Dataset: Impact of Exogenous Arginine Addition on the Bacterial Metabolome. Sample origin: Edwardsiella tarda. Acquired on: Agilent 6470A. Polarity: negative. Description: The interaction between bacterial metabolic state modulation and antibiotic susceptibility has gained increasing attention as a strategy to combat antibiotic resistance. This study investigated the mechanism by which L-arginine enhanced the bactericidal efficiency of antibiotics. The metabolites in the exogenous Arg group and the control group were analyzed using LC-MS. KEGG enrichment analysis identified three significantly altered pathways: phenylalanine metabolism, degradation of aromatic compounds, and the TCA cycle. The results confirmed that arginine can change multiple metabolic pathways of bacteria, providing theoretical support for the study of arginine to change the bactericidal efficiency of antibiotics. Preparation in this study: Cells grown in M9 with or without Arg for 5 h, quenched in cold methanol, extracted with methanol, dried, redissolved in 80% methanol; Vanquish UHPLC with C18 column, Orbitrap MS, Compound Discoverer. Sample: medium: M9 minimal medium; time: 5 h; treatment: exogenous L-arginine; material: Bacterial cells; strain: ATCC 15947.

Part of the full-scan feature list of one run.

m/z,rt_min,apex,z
1215.021,5.03,1.4e6,-
136.048,5.03,1.4e6,-
303.371,5.03,1.3e6,-
303.496,5.03,1.3e6,-
303.735,5.03,1.2e6,-
1215.076,5.03,1.1e6,-
1269.411,5.03,1.0e6,-
1205.938,5.03,1.0e6,2
136.160,5.03,9.9e5,-
1243.403,5.03,8.6e5,2
303.621,5.03,7.7e5,-
136.216,5.03,5.3e5,-
563.102,5.03,5.2e5,-
303.860,5.03,5.2e5,-
303.746,5.03,5.0e5,-
1219.931,5.03,4.3e5,-
1213.687,5.04,1.5e6,2
590.771,5.04,8.4e5,2
547.062,5.04,5.2e5,2
869.452,5.04,5.0e5,1
815.952,5.04,8.8e5,1
1215.272,5.04,4.4e5,-
1227.437,5.05,1.4e6,1
997.698,5.05,9.8e5,-
1269.916,5.05,9.4e5,2
816.618,5.05,7.8e5,-
1227.930,5.05,7.0e5,2
1266.900,5.05,4.8e5,2
1496.047,5.06,3.1e6,2
997.028,5.06,7.6e5,3
998.033,5.06,6.4e5,-
540.597,5.06,5.4e5,2
194.045,5.07,9.5e5,-
107.049,5.07,8.6e5,-
430.087,5.07,4.7e5,-
920.876,5.08,1.0e6,-
717.295,5.09,3.0e6,1
698.774,5.09,2.0e6,2
942.358,5.09,1.1e6,1
459.683,5.09,7.3e5,-
739.277,5.09,5.0e5,-
517.600,5.09,4.4e5,2
1011.033,5.10,4.1e6,3
376.087,5.10,9.7e5,-
247.022,5.10,9.4e5,1
419.193,5.10,6.2e5,1
336.094,5.10,5.5e5,-
357.089,5.11,1.9e6,1
551.163,5.11,1.4e6,1
1018.359,5.11,8.1e5,3
382.100,5.11,7.1e5,-
616.175,5.11,6.4e5,1
168.618,5.11,5.0e5,-
955.354,5.11,4.5e5,1
131.034,5.12,1.6e6,-
479.178,5.12,1.4e6,1
223.119,5.12,6.7e5,-
267.110,5.13,2.6e6,1
153.018,5.13,1.7e6,-
647.233,5.13,5.4e5,-
195.029,5.13,5.0e5,-
112.986,5.14,1.8e6,-
164.926,5.14,8.2e5,-
323.088,5.14,6.9e5,-
104.953,5.14,5.4e5,-
112.989,5.14,4.3e5,-
493.242,5.15,7.2e5,2
505.109,5.16,1.8e6,1
264.074,5.16,9.0e5,-
265.131,5.16,6.0e5,-
450.163,5.16,4.6e5,-
368.121,5.18,1.2e6,1
728.154,5.19,3.6e6,1
784.152,5.19,2.6e6,1
677.253,5.19,2.0e6,1
449.130,5.19,6.0e5,-
750.136,5.19,5.1e5,-
315.072,5.19,5.0e5,-
464.278,5.19,4.5e5,-
474.173,5.20,2.0e6,1
281.025,5.20,1.4e6,-
716.324,5.20,7.3e5,1
646.271,5.20,7.2e5,2
671.343,5.20,4.3e5,2
234.063,5.21,1.1e6,-
803.396,5.21,5.1e5,1
429.110,5.21,4.7e5,-
279.099,5.21,4.4e5,-
187.060,5.22,7.1e5,-
330.157,5.23,8.7e5,-
204.052,5.23,5.9e5,-
573.782,5.23,4.8e5,2
161.045,5.24,2.6e6,-
236.079,5.24,1.8e6,-
408.178,5.24,1.2e6,1
229.033,5.24,1.2e6,-
875.392,5.24,5.6e5,1
431.012,5.25,6.2e5,-
331.103,5.25,5.4e5,-
151.039,5.26,3.1e6,1
